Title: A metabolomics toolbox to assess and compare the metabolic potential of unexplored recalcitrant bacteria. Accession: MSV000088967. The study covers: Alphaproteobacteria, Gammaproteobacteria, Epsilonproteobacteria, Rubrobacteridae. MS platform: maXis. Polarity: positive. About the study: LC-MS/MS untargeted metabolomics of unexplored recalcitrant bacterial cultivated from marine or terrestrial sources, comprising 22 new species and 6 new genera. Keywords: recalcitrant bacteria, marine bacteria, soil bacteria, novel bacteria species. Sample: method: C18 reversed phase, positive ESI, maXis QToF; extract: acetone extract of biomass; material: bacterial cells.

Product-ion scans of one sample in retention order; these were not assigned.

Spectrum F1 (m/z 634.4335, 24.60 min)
90.9764(3)
226.9521(6)
634.4342(100)

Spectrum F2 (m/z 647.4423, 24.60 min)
95.0860(1)
307.2643(2)
308.2677(1)
309.2799(3)
310.2816(1)
647.4418(100)

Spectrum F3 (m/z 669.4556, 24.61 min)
309.2803(3)
634.9330(2)
669.4562(100)

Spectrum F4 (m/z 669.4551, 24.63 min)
307.2641(2)
308.2676(1)
309.2793(2)
310.2827(1)
634.9373(1)
667.5519(1)
669.4550(100)

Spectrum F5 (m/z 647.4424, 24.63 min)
307.2639(2)
308.2678(1)
309.2788(2)
310.2812(1)
647.4422(100)

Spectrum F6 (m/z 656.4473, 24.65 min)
655.4326(5)
655.9301(3)
656.4477(100)

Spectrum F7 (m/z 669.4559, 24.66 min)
307.2645(3)
308.2669(1)
309.2799(3)
310.2842(1)
667.5461(1)
669.4554(100)

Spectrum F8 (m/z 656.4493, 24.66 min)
655.4351(3)
656.4468(100)
656.9493(74)

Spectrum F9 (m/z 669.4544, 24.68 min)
95.0854(1)
307.2639(3)
308.2674(1)
309.2798(4)
310.2822(1)
667.5491(1)
669.4547(100)

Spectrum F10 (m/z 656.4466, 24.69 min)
283.2633(3)
656.4471(100)

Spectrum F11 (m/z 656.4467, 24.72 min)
307.2654(4)
656.4465(100)

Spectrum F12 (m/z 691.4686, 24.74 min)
307.2642(3)
309.2786(4)
691.4680(100)

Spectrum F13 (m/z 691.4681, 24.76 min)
307.2650(3)
308.2687(1)
309.2788(4)
310.2815(1)
656.4485(1)
691.4686(100)

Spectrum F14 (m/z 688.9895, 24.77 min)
307.2641(77)
308.2664(20)
309.2796(100)
310.2838(19)
656.4464(13)
687.4670(27)

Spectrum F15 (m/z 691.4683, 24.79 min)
81.0693(1)
307.2634(3)
309.2789(4)
310.2828(1)
691.4678(100)

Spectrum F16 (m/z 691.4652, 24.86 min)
81.0691(1)
95.0856(1)
307.2644(3)
308.2666(1)
309.2785(5)
310.2828(1)
691.4680(100)

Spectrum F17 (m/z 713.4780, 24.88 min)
678.4582(5)
713.4810(100)

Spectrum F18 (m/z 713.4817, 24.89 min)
307.2623(3)
309.2797(3)
713.4810(100)

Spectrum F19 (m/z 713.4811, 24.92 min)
307.2631(3)
309.2790(4)
713.4819(100)

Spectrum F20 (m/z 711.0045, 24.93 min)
307.2635(75)
309.2799(100)
310.2827(26)
708.4980(18)
709.4808(19)

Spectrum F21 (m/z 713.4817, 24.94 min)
307.2645(3)
308.2668(1)
309.2787(5)
713.4814(100)

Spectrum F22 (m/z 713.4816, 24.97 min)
307.2635(3)
308.2675(1)
309.2793(5)
310.2841(1)
713.4813(100)

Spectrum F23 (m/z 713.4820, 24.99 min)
307.2642(2)
309.2796(4)
310.2835(1)
713.4809(100)

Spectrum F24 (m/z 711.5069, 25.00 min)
81.0700(13)
307.2636(64)
308.2665(14)
309.2798(100)
310.2833(14)
709.4796(19)
709.9828(25)

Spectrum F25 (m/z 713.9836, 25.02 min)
307.2640(2)
309.2801(2)
713.9825(100)

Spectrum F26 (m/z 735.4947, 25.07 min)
309.2797(5)
735.4943(100)

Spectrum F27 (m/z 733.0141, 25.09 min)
307.2644(88)
309.2797(100)

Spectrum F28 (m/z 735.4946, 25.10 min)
307.2634(3)
309.2791(3)
735.4933(100)

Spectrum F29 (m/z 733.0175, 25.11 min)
307.2630(85)
309.2795(100)

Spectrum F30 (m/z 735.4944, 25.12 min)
307.2639(2)
309.2796(4)
310.2834(1)
735.4940(100)
